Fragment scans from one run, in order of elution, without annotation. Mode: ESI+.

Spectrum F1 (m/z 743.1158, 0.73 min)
    [105.0703, 1271]
    [122.0976, 1890]
    [540.0065, 494]
    [622.0269, 10000]
    [623.0316, 1621]

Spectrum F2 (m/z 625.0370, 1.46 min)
    [477.9897, 494]
    [540.0072, 1372]
    [622.0285, 10000]
    [623.0320, 1760]

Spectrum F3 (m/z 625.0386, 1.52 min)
    [477.9908, 482]
    [540.0065, 1251]
    [558.0186, 455]
    [622.0294, 10000]
    [623.0318, 1901]

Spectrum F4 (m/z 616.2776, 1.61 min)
    [269.9382, 2123]
    [311.9441, 2311]
    [329.9626, 2996]
    [393.9706, 5942]
    [475.9951, 4954]
    [477.9962, 5757]
    [540.0084, 10000]
    [558.0166, 3608]

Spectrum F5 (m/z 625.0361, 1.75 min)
    [477.9902, 420]
    [540.0067, 1240]
    [558.0156, 429]
    [622.0287, 10000]
    [623.0315, 1880]

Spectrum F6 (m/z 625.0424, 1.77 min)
    [477.9880, 402]
    [540.0073, 1019]
    [622.0288, 10000]
    [623.0322, 1976]

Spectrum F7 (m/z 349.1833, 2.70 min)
    [84.0798, 499]
    [117.0695, 527]
    [129.1038, 544]
    [202.0841, 448]
    [212.0696, 488]
    [233.1314, 629]
    [254.0844, 431]
    [349.1834, 10000]

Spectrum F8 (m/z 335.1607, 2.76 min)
    [135.0547, 1263]
    [235.1081, 9946]
    [236.1098, 920]
    [238.1263, 898]
    [335.1623, 10000]

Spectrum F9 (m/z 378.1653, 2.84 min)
    [172.0884, 1945]
    [198.0649, 718]
    [200.0849, 1178]
    [216.0793, 946]
    [243.0882, 10000]
    [244.0917, 1803]

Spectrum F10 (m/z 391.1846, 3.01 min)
    [101.0609, 598]
    [148.0485, 648]
    [175.1202, 941]
    [191.0851, 515]
    [273.1250, 5581]
    [274.1310, 712]
    [291.1366, 585]
    [358.2133, 496]
    [391.1889, 10000]

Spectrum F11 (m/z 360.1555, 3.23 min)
    [152.0704, 1366]
    [163.0856, 432]
    [169.0762, 514]
    [170.0601, 10000]
    [171.0637, 1786]
    [194.0808, 435]
    [215.0807, 636]

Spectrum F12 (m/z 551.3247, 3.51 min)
    [116.0711, 426]
    [120.0795, 469]
    [129.1051, 426]
    [146.0791, 781]
    [191.0714, 1385]
    [229.1170, 301]
    [248.1306, 1189]
    [249.1249, 287]
    [257.0735, 279]
    [259.1677, 394]
    [361.2670, 398]
    [387.2376, 330]
    [494.0073, 283]
    [551.3229, 10000]

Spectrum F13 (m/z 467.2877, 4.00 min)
    [84.0813, 2046]
    [194.1190, 10000]
    [195.1239, 940]
    [196.1381, 1250]
    [237.1160, 774]
    [239.1410, 2864]
    [265.1181, 812]
    [305.1919, 791]
    [350.2079, 3662]
    [351.2134, 1680]
    [368.2154, 1731]
    [421.2782, 770]
    [450.2645, 778]
    [467.2887, 3076]

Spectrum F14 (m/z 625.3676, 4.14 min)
    [477.9902, 556]
    [540.0049, 1147]
    [558.0176, 428]
    [622.0287, 10000]
    [623.0316, 2583]

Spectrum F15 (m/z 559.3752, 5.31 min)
    [128.0699, 598]
    [130.0854, 936]
    [255.1711, 943]
    [269.1899, 943]
    [311.2016, 610]
    [377.2444, 1109]
    [478.3366, 807]
    [511.2724, 782]
    [523.3521, 10000]
    [524.3580, 3284]
    [525.3544, 776]
    [541.3617, 3308]
    [542.3615, 1060]
    [559.3743, 690]

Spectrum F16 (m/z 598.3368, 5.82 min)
    [161.1317, 563]
    [162.0559, 10000]
    [163.0616, 563]
    [190.0498, 5537]
    [191.0525, 899]
    [208.0597, 7656]
    [209.0646, 1785]
    [259.1648, 492]
    [337.2559, 718]
    [355.2664, 5166]
    [356.2687, 2122]
    [437.1938, 543]

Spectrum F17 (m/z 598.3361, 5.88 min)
    [162.0559, 10000]
    [162.1349, 438]
    [190.0498, 3857]
    [191.0569, 841]
    [208.0612, 6001]
    [355.2661, 6948]
    [356.2647, 1136]
    [547.2848, 438]
    [559.2910, 670]
    [595.4001, 773]

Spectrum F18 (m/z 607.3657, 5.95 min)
    [549.3657, 906]
    [607.3667, 10000]

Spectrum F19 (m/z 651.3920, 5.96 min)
    [593.3930, 583]
    [594.3900, 550]
    [651.3935, 10000]

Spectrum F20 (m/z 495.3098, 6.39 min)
    [184.0742, 491]
    [493.3005, 915]
    [495.3083, 10000]

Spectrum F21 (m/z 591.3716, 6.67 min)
    [533.3706, 593]
    [591.3716, 10000]

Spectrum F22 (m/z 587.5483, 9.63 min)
    [558.0192, 238]
    [587.5474, 10000]

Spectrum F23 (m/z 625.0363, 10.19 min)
    [477.9905, 413]
    [540.0056, 1131]
    [622.0287, 10000]
    [623.0314, 1899]

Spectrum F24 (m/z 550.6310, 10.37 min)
    [298.3485, 392]
    [550.6318, 10000]

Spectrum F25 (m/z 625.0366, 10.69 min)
    [477.9905, 437]
    [540.0062, 1143]
    [622.0289, 10000]
    [623.0316, 1927]

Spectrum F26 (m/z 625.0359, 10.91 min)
    [477.9896, 439]
    [540.0060, 1128]
    [622.0285, 10000]
    [623.0325, 1843]

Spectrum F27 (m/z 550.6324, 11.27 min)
    [298.3477, 547]
    [550.6296, 10000]

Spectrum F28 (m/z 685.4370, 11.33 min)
    [80.9479, 592]
    [685.4326, 10000]

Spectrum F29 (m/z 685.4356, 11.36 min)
    [685.1197, 76]
    [685.4349, 10000]

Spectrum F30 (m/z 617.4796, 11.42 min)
    [125.9926, 508]
    [331.9550, 700]
    [351.9647, 941]
    [415.9729, 503]
    [455.9846, 557]
    [475.9922, 1109]
    [477.9905, 1207]
    [540.0071, 2065]
    [558.0144, 1129]
    [559.5190, 10000]
    [560.5197, 3840]
    [561.5226, 769]

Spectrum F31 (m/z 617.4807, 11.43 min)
    [269.9393, 609]
    [331.9539, 723]
    [351.9598, 605]
    [391.9734, 516]
    [393.9752, 770]
    [415.9781, 1615]
    [455.9883, 592]
    [475.9928, 934]
    [477.9876, 1370]
    [540.0045, 2981]
    [558.0168, 1138]
    [559.5186, 10000]
    [560.5194, 3508]
    [615.5778, 651]

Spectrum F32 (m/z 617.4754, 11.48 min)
    [148.9830, 1559]
    [197.9298, 1266]
    [415.9678, 1753]
    [455.9847, 2159]
    [477.9928, 2175]
    [540.0052, 10000]
    [558.0123, 3149]
    [559.5110, 9741]
    [560.5205, 5146]
    [615.5739, 2208]

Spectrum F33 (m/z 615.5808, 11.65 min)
    [158.9676, 938]
    [615.5811, 10000]

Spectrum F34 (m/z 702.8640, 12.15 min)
    [90.9773, 631]
    [158.9647, 2115]
    [226.9523, 10000]
    [227.9571, 421]
    [294.9411, 486]
    [362.9263, 1498]
    [430.9125, 588]

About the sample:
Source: Mus musculus
Instrument: maXis
Study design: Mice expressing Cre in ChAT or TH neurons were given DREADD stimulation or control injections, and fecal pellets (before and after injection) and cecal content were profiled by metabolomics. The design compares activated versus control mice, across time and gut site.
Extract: 50% methanol
Time: post-injection day 5
Method: C18 UHPLC maXis positive
Genotype: ChAT-Cre
Material: fecal pellet
Latitude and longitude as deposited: 34.15 N, 118.14 W
Treatment: DREADD stimulation
Dataset: Caltech - Metabolomics Mouse Gut Samples
